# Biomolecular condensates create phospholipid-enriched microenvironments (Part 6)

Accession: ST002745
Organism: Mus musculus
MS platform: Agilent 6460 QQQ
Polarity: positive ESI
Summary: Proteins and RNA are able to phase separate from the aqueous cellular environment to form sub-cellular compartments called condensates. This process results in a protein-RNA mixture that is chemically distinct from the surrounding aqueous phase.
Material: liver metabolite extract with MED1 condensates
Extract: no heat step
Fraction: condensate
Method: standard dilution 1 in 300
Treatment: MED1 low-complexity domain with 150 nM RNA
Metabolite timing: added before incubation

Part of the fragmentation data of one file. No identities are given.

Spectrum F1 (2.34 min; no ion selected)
184.1000 100

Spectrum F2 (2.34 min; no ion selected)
184.1000 100

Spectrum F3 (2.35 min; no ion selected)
184.1000 100

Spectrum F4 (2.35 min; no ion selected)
346.3000 100

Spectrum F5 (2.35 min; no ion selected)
627.5000 100

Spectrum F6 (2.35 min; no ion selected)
649.5000 100

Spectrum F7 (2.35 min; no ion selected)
623.5000 100

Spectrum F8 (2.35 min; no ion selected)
570.6000 100

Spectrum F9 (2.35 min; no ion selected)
603.5000 100

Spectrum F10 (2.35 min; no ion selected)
575.5000 100

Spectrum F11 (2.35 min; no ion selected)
346.3000 100

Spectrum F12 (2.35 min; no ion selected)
184.1000 100
